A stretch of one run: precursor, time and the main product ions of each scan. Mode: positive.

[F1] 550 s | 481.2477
strong (>30%): 481.248 441.291
medium (5-30%): 166.972 283.267 168.114 292.219 357.713 442.347 478.349 117.094 167.064 256.230 332.111 479.376

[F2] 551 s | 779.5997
strong (>30%): 421.291 184.074
medium (5-30%): 422.297 381.298 146.981 382.296 599.497 423.299 723.492
weak (<5%): 185.073 422.368 97.104 102.031 164.008

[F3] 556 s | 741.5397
strong (>30%): 603.533 381.293 604.534 164.011 184.072 599.504 697.477 601.515 577.512
medium (5-30%): 682.484 683.478 382.297 600.516 741.538

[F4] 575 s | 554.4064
strong (>30%): 264.269
medium (5-30%): 265.274 278.286 283.288 411.383 97.108 252.267 551.495 524.952 552.539 282.282 554.400 265.326 422.273

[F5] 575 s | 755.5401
strong (>30%): 184.073
medium (5-30%): 215.145 233.174 244.163 175.133 515.330 204.155 117.090 695.509 184.102 545.364 157.152 510.389 186.124

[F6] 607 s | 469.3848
strong (>30%): 469.383 270.244
medium (5-30%): 204.107 440.304 91.058 185.079 245.229 159.068 370.311 196.862 309.341 218.113 437.393 274.144

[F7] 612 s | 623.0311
strong (>30%): 623.034 558.022 540.006 455.985
medium (5-30%): 415.968 475.992 413.979 477.989 393.971 351.957 619.366 457.990 264.271 270.919

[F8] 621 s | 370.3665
strong (>30%): 368.424
medium (5-30%): 324.324 199.971 368.279 161.061 313.062 114.089 219.212 285.291 197.069 367.818 350.173 351.253 107.083

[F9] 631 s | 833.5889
strong (>30%): 117.091 184.073 186.126 233.175 175.133 215.141
medium (5-30%): 87.042 157.104 185.072 689.640 284.996 407.299 89.055 769.454

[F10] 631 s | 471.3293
strong (>30%): 471.331
medium (5-30%): 301.153 103.860 217.190 155.108 166.086 410.918 354.850 176.073 144.084 120.077 288.193 326.305 322.340

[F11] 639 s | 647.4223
strong (>30%): 647.421 535.294 591.361 264.267 252.269
medium (5-30%): 479.227 431.283 592.360 282.279 591.512 141.897 262.251 347.330 423.181

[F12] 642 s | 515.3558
strong (>30%): 515.355
medium (5-30%): 276.136 127.097 256.262 181.082 242.152 513.405 123.095 194.993 243.151 258.149 260.274 294.231 371.351

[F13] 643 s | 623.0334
strong (>30%): 623.034 540.006 264.264 477.985 558.017 415.970
medium (5-30%): 125.990 511.259 252.270 354.946 391.975 351.954 475.996 349.964

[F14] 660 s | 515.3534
strong (>30%): 515.352
medium (5-30%): 512.513 109.102 169.028 277.283 257.264 207.113 429.344 495.442 513.426 217.089 374.311 123.044 95.050

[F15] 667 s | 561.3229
strong (>30%): 561.319 559.515 559.378
medium (5-30%): 282.281 264.265 558.500 127.146 310.306 188.025 205.136 402.056 558.572 87.051 238.116

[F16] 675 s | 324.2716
strong (>30%): 324.271
medium (5-30%): 99.013 100.027 172.078 190.035 146.061 312.890 113.029 172.050 181.048 210.127 159.068 116.056 112.022

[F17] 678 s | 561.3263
strong (>30%): 561.324 559.383 559.513
medium (5-30%): 282.276 516.316 310.305 327.343 515.319 128.103 142.027 274.184 183.058 121.103 429.164

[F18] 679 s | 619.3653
strong (>30%): 619.368 540.004 475.996
medium (5-30%): 264.276 262.252 573.351 542.504 558.020 477.986 248.939 616.586 617.397 339.341 417.252

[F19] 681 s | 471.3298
strong (>30%): 471.331
medium (5-30%): 429.288 411.272 342.218 104.967 194.086 190.904 469.388 301.808 175.145 256.065 427.243 247.226 469.690

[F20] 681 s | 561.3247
strong (>30%): 559.382 561.326 559.520 282.277
medium (5-30%): 169.018 558.583 324.107 252.319 281.264 460.409 518.406 135.081 180.145 515.838

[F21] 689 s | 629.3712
strong (>30%): 629.370
medium (5-30%): 286.168 123.038 317.213 243.055 261.246 627.464 529.365 328.076 463.184 627.419 232.908 551.410 282.279

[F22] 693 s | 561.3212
strong (>30%): 264.268 561.328 559.383 282.279 559.513 536.359
medium (5-30%): 265.274 262.244 252.261 90.977 108.056 364.395 300.191 307.293

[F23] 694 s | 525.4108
strong (>30%): 260.163
medium (5-30%): 260.200 261.168 173.133 262.175 270.200 256.260 325.285 268.303 289.135 301.215 487.400 171.120 289.204

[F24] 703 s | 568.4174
strong (>30%): 270.183 568.419 271.190 283.275 304.173
medium (5-30%): 125.135 301.306 300.293 126.069 530.446 265.267 310.310 264.163 501.536

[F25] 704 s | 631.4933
strong (>30%): 474.310 530.377 586.440
medium (5-30%): 587.445 475.320 531.381 418.248 532.379 324.207 631.487 118.092 476.319 532.790 419.260

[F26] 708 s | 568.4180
strong (>30%): 270.184 304.172 568.418
medium (5-30%): 282.274 305.173 271.191 287.273 364.263 283.282 311.370 284.297 124.083 540.026 270.073

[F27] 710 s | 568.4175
strong (>30%): 270.185 304.169
medium (5-30%): 305.175 299.305 568.416 282.278 271.190 310.316 333.965 97.100 123.120 269.139 273.207 271.240

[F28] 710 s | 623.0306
strong (>30%): 540.009 623.031 558.015 455.985 477.991 620.363 573.374 393.968 87.049 413.978 475.997 351.303 449.331 620.598

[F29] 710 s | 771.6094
strong (>30%): 771.613 627.536
medium (5-30%): 469.376 769.651 203.129 628.555 647.476 767.387 184.072 175.132 599.495 725.517 124.086 489.357

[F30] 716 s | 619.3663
strong (>30%): 619.365 540.006
medium (5-30%): 475.996 617.582 558.015 540.995 175.138 87.044 353.979 573.346 429.791 329.007 233.173 395.962

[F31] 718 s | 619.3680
strong (>30%): 619.369 540.004 477.992 218.924 559.023 573.355
medium (5-30%): 208.969 617.570 429.008 256.033 373.959 478.028 558.022 289.933

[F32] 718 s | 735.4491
strong (>30%): 184.073 735.449
medium (5-30%): 185.077 106.964 674.015 95.010 230.147 127.084 505.332 665.567 733.458 247.126 641.541 189.106

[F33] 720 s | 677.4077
strong (>30%): 677.408
medium (5-30%): 264.268 115.087 145.102 273.158 631.410 607.408 395.333 47.987 252.268 105.069 293.288 360.776 577.518

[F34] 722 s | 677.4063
strong (>30%): 677.406
medium (5-30%): 292.301 618.075 264.271 111.046 674.603 239.065 252.085 675.669 429.111 597.017 421.335 636.536 339.056

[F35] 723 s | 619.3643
strong (>30%): 619.367 477.979 540.003 558.002 262.253
medium (5-30%): 616.583 253.282 233.179 254.156 263.259 457.998 600.022 541.003 250.931

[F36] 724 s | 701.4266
strong (>30%): 184.072 701.434
medium (5-30%): 701.426 699.431 195.921 444.394 630.511 515.896 465.387 676.457 131.033 605.553 359.015 698.948

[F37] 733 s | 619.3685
strong (>30%): 619.364 540.014 477.983 283.264
medium (5-30%): 213.015 476.001 614.158 617.460 393.975 395.969 246.923 322.338 282.278 181.958

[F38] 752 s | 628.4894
strong (>30%): 560.502
medium (5-30%): 561.511 562.512 115.090 351.307 352.294 292.309 230.142 159.080 279.145 356.073 421.062 241.129 543.784

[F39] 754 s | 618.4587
strong (>30%): 560.501 540.009 561.503
medium (5-30%): 615.578 413.966 396.006 326.302 270.867 615.268 558.022 559.518 88.045 105.032 80.946

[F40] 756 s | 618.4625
strong (>30%): 560.500 561.503
medium (5-30%): 540.000 615.588 558.026 616.584 478.001 309.944 265.940 546.253 99.081 265.963 385.272 98.112

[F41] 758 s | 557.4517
strong (>30%): 301.212 302.222 329.197 499.441 555.371 539.540 311.313 469.168 343.248 221.135 358.311 445.315 554.581
medium (5-30%): 553.013

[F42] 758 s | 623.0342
strong (>30%): 540.007 623.029 619.363 620.364 352.293 621.364 560.503 369.314 477.995 456.047 603.396
medium (5-30%): 116.075 168.001 264.271

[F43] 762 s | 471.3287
strong (>30%): 471.328
medium (5-30%): 153.097 87.041 356.733 301.174 134.984 426.331 96.092 138.078 426.279 428.272 176.031 404.164 203.115

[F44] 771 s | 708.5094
strong (>30%): 551.325 663.454 607.390 608.391 664.459 552.329 495.261
medium (5-30%): 665.452 496.270 497.269 609.402 513.284 496.331 551.466

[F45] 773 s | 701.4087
strong (>30%): 184.073 701.410
medium (5-30%): 186.125 475.286 229.135 157.120 203.126 689.566 631.791 561.502 604.533 698.455 559.485 698.587

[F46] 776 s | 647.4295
strong (>30%): 264.267 647.424 252.269
medium (5-30%): 283.276 282.281 265.274 221.139 282.823 152.154 252.224 133.096 645.475 510.327 46.906

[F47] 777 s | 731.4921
strong (>30%): 686.440 687.441
medium (5-30%): 688.443 184.071 685.438 117.090 689.442 687.521
weak (<5%): 686.527 662.161 689.529 496.359 728.460 691.900

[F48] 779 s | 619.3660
strong (>30%): 619.365 477.988 540.005
medium (5-30%): 242.953 264.289 616.576 255.152 363.307 445.266 558.033 137.072 573.383 560.514 331.941

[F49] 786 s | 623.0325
strong (>30%): 264.267 264.295 540.004 623.035
medium (5-30%): 620.355 619.601 477.991 265.299 558.013 475.992 604.598 89.973 398.211 116.092

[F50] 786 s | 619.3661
strong (>30%): 619.365 264.268 616.581 540.004 455.990
medium (5-30%): 617.587 189.155 413.989 604.608 215.024 515.303 393.980 246.121 496.266

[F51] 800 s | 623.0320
strong (>30%): 540.007 623.031 413.972 393.972 475.994
medium (5-30%): 455.991 541.006 247.930 477.987 558.017 415.978 331.957 621.341 252.268

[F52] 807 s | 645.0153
strong (>30%): 487.703 570.232 445.786 494.231 432.374 264.266 353.728 625.083 542.847 605.674 337.107 525.672 608.481 542.708

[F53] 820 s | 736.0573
strong (>30%): 644.013 115.037
medium (5-30%): 645.024 646.014 563.351 622.024 518.514 86.097 564.824 358.962 455.857 498.048 544.279 309.933

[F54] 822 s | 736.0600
strong (>30%): 644.011
medium (5-30%): 645.017 524.783 609.716 115.036 263.178 387.357 468.570 622.052 623.011 232.775 586.802 297.064 336.917

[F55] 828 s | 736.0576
strong (>30%): 644.006 645.016
medium (5-30%): 214.002 621.365 646.021 115.036 136.078 190.999 355.922 622.055 550.828 377.013 549.629 557.726

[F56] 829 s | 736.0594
strong (>30%): 644.009
medium (5-30%): 645.011 543.694 549.154 627.839 398.822 482.894 647.773 482.829 552.298 575.698 644.181 530.889 496.425

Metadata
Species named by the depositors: Homo sapiens
MS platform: maXis
Preparation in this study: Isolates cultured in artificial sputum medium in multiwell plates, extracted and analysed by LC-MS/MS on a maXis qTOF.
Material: culture
Medium: artificial sputum medium
Project: CF Strains ASM Media
Tags: Cystic Fibrosis, isolates, pathogen
